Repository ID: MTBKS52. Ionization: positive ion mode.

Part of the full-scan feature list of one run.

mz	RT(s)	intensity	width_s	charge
113.968	25	3.9e1	22	-
186.965	25	2.0e1	4	-
112.962	25	1.1e1	6	-
135.950	25	1.0e1	2	-
107.952	25	6.1e0	4	-
297.083	26	5.1e0	5	-
145.934	27	2.3e1	11	-
117.937	27	1.5e1	6	-
130.969	28	3.7e1	6	-
129.952	28	3.0e0	4	-
128.953	31	3.0e1	9	-
143.959	31	1.4e1	4	-
139.965	32	1.3e1	5	-
115.972	32	4.1e0	3	-
182.973	33	8.1e0	5	-
195.914	33	7.1e0	4	-
154.974	33	5.1e0	5	-
140.997	35	5.1e0	9	-
156.974	36	7.1e0	8	-
153.951	36	3.0e0	6	-
130.973	37	2.5e1	8	-
142.965	37	8.1e0	5	-
130.968	38	3.1e1	5	-
118.945	38	5.1e0	5	-
179.075	39	5.1e0	5	-
139.037	39	3.0e0	4	-
186.961	40	2.0e1	7	-
146.170	40	2.2e1	5	-
146.167	41	2.3e1	3	-
123.045	42	2.6e1	3	-
149.960	42	1.9e1	2	-
754.874	42	1.7e1	3	-
105.006	42	2.3e1	4	-
151.954	42	1.4e1	3	-
704.793	42	1.0e1	3	-
270.954	43	3.5e1	4	-
133.003	43	2.4e1	3	-
130.027	43	2.4e1	4	-
483.847	43	1.7e1	3	-
105.966	43	1.5e1	4	-
484.858	43	1.3e1	3	-
584.901	43	1.0e1	3	-
145.947	43	1.7e1	2	-
153.959	43	9.1e0	4	-
124.044	43	6.6e0	3	-
874.830	43	4.1e0	3	-
222.910	44	2.7e1	4	-
678.714	47	3.9e1	2	-
1075.513	47	3.7e1	2	-
265.023	56	3.8e1	5	-
161.092	56	3.7e1	4	-
109.032	56	3.4e1	3	-
161.097	56	2.7e1	4	-
143.034	56	1.5e1	4	-
120.072	56	1.1e1	5	-
414.056	57	3.9e1	5	-
136.066	57	3.6e1	3	-
204.091	57	3.3e1	4	-
432.183	57	2.9e1	3	-
631.157	57	2.3e1	2	-
150.079	57	1.6e1	3	-
337.091	58	2.9e1	3	-
138.061	58	2.0e1	9	-
120.067	58	1.0e1	3	-
264.025	58	3.1e1	4	-
875.081	58	1.4e1	4	-
518.008	59	1.1e1	3	-
130.053	59	3.8e1	8	-
591.999	59	1.2e1	4	-
495.020	60	3.1e1	6	-
531.086	60	2.6e1	4	-
805.175	60	1.5e1	3	-
322.983	61	1.8e1	3	-
205.960	62	2.2e1	4	-
113.971	62	1.4e1	3	-
368.008	63	1.5e1	4	-
134.047	63	1.3e1	3	-
247.052	63	2.9e1	3	-
113.965	63	1.7e1	6	-
298.994	63	4.1e0	4	-
143.955	64	8.1e0	6	-
129.020	64	6.7e0	6	-
141.961	64	2.8e1	3	-
185.015	65	3.1e1	4	-
177.958	65	1.1e1	7	-
139.046	65	8.1e0	4	-
205.955	65	2.3e1	12	-
115.041	65	1.5e1	5	-
152.060	65	5.9e0	5	-
113.970	66	1.7e1	3	-
185.968	66	5.3e0	4	-
324.991	67	1.4e1	5	-
116.072	67	1.1e1	7	-
148.061	67	2.9e1	5	-
134.042	68	8.1e0	2	-
145.965	68	4.1e0	5	-
113.039	68	3.0e0	7	-
136.066	69	5.1e0	2	-
159.954	69	1.0e1	5	-
102.053	69	5.1e0	5	-
